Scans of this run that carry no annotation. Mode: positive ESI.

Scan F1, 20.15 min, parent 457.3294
strong (>30%): 457.329
weak (<5%): 455.336

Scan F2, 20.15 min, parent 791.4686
strong (>30%): 791.471
medium (5-30%): 563.465
weak (<5%): 564.470

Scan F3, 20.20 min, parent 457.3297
strong (>30%): 457.330
medium (5-30%): 455.371

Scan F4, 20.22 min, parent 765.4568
strong (>30%): 765.455
medium (5-30%): 489.245
weak (<5%): 91.054 733.608

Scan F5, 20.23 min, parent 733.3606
strong (>30%): 733.361
medium (5-30%): 409.176 677.298

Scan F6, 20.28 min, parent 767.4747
strong (>30%): 767.470
medium (5-30%): 90.977 184.073 226.953 733.610 765.453
weak (<5%): 84.081 102.091 113.097 734.613

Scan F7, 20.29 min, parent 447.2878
strong (>30%): 445.365 447.287

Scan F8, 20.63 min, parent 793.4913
strong (>30%): 793.486
medium (5-30%): 353.303 791.471

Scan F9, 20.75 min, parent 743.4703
strong (>30%): 743.471
medium (5-30%): 329.244
weak (<5%): 330.246

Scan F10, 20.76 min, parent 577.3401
strong (>30%): 293.127 577.340
medium (5-30%): 275.116 294.129 311.137 575.414
weak (<5%): 312.140

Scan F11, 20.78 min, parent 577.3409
strong (>30%): 293.127 577.340
medium (5-30%): 275.116 294.130 311.138
weak (<5%): 312.140 575.414

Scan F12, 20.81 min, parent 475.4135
strong (>30%): 475.413
medium (5-30%): 417.371 418.374 473.345 473.396

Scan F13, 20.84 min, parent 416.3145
strong (>30%): 416.315
medium (5-30%): 138.092
weak (<5%): 110.097

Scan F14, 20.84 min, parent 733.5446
strong (>30%): 733.545
weak (<5%): 393.298 677.481

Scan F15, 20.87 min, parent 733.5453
strong (>30%): 733.544
medium (5-30%): 393.298
weak (<5%): 226.952

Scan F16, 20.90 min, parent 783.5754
strong (>30%): 393.298 413.267
medium (5-30%): 394.302 414.271
weak (<5%): 395.305

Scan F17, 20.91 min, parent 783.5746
strong (>30%): 393.299 413.267
medium (5-30%): 394.302 414.270
weak (<5%): 393.334 395.305

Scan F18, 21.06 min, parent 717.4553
strong (>30%): 717.456
medium (5-30%): 489.246
weak (<5%): 91.054 469.276

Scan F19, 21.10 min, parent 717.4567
strong (>30%): 717.456
medium (5-30%): 489.247
weak (<5%): 469.278

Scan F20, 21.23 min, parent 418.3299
strong (>30%): 418.330
medium (5-30%): 140.107

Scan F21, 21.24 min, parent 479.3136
strong (>30%): 391.224 432.300 433.303
medium (5-30%): 381.204 392.230 417.277 434.306

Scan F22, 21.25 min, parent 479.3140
strong (>30%): 391.225 432.301 433.304
medium (5-30%): 381.205 392.229
weak (<5%): 228.149 393.234 417.276 434.305 477.333

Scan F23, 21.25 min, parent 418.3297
strong (>30%): 418.330
medium (5-30%): 140.107
weak (<5%): 97.066 141.111

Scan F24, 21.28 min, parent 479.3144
strong (>30%): 391.225 432.300 433.303
medium (5-30%): 381.204 392.231 417.276
weak (<5%): 393.232 434.305 437.264 477.334

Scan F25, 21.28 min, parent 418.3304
strong (>30%): 418.330
medium (5-30%): 140.107
weak (<5%): 123.042

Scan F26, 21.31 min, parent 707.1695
strong (>30%): 707.169
weak (<5%): 427.111

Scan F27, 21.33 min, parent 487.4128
strong (>30%): 487.412
medium (5-30%): 485.361 485.397
weak (<5%): 124.087

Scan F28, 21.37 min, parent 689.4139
strong (>30%): 379.091 411.117
medium (5-30%): 380.093 412.121 689.413
weak (<5%): 413.122

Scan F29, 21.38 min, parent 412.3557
strong (>30%): 412.355
weak (<5%): 109.101

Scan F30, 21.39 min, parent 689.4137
strong (>30%): 379.091 411.117
medium (5-30%): 380.094 412.120 689.414
weak (<5%): 335.099 413.123

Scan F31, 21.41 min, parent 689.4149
strong (>30%): 379.091 411.117
medium (5-30%): 380.094 412.119 689.414
weak (<5%): 335.100

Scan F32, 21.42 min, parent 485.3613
strong (>30%): 208.058 485.359

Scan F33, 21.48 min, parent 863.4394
strong (>30%): 863.439
medium (5-30%): 181.026 795.502 796.505
weak (<5%): 83.049 147.116 182.029 479.233 549.275 797.509 797.668 847.409 848.410

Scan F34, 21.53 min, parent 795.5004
strong (>30%): 795.502
weak (<5%): 67.054 73.029 79.054 81.070 85.028 91.054 97.029 489.247 491.260 492.267 493.276

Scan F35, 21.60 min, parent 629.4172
strong (>30%): 629.416
medium (5-30%): 325.215 627.457

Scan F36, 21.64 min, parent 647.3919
strong (>30%): 647.392
medium (5-30%): 579.403
weak (<5%): 580.405

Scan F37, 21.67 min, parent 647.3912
strong (>30%): 647.392
medium (5-30%): 579.401
weak (<5%): 645.507

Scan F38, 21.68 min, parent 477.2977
strong (>30%): 389.209
medium (5-30%): 390.213
weak (<5%): 391.216 475.412

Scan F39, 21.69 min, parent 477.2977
strong (>30%): 389.209
medium (5-30%): 390.212
weak (<5%): 391.218 475.413

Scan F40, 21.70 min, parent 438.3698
strong (>30%): 438.371
weak (<5%): 436.384

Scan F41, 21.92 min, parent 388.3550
strong (>30%): 388.355

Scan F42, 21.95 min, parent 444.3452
strong (>30%): 444.345
medium (5-30%): 138.092
weak (<5%): 110.097

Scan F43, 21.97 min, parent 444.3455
strong (>30%): 444.345
medium (5-30%): 138.092
weak (<5%): 69.070 110.097 168.139

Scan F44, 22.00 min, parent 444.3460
strong (>30%): 444.345
medium (5-30%): 110.097 138.092 168.138

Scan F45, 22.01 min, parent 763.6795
strong (>30%): 393.334 761.575
medium (5-30%): 394.338

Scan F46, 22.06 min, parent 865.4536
strong (>30%): 865.455
medium (5-30%): 181.026 797.662
weak (<5%): 797.516 798.668 799.673

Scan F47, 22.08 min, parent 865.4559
strong (>30%): 865.454
medium (5-30%): 181.025 797.664 798.666
weak (<5%): 797.520

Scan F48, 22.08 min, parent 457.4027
strong (>30%): 457.402
medium (5-30%): 455.379

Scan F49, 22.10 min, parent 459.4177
strong (>30%): 459.418
medium (5-30%): 457.349 457.402

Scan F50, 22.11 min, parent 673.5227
strong (>30%): 673.523
medium (5-30%): 122.097 123.092 124.087
weak (<5%): 607.434

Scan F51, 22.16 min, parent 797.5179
strong (>30%): 797.517
weak (<5%): 97.028 495.292 496.294 543.293

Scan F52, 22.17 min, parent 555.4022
strong (>30%): 555.403
weak (<5%): 553.458

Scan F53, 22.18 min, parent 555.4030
strong (>30%): 555.402
weak (<5%): 271.169 327.194

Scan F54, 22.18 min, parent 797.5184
strong (>30%): 797.517
weak (<5%): 495.293

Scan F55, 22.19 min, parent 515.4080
strong (>30%): 193.120 237.110
medium (5-30%): 194.124 515.405
weak (<5%): 238.114 513.425

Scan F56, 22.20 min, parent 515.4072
strong (>30%): 193.120 237.110
medium (5-30%): 194.124
weak (<5%): 238.114 515.407

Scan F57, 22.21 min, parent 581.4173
strong (>30%): 581.417
medium (5-30%): 193.120
weak (<5%): 507.426

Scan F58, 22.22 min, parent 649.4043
strong (>30%): 581.418 582.422
medium (5-30%): 90.977 583.424

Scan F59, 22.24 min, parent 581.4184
strong (>30%): 581.418
weak (<5%): 89.060 271.167 327.194 507.424

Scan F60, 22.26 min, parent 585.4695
strong (>30%): 585.470
weak (<5%): 389.207 583.422 583.469

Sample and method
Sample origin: Pseudo-nitzschia multistriata
Mass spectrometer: Bruker Daltonics maXis series
Preparation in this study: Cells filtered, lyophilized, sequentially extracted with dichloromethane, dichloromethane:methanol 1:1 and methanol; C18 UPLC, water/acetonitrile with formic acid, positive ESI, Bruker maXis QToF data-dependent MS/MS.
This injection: medium: artificial sea water; material: cell pellet endo-metabolites
Title: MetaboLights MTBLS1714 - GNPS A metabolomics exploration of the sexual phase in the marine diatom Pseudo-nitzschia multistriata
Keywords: GNPS Metabolomics MetaboLights
Repository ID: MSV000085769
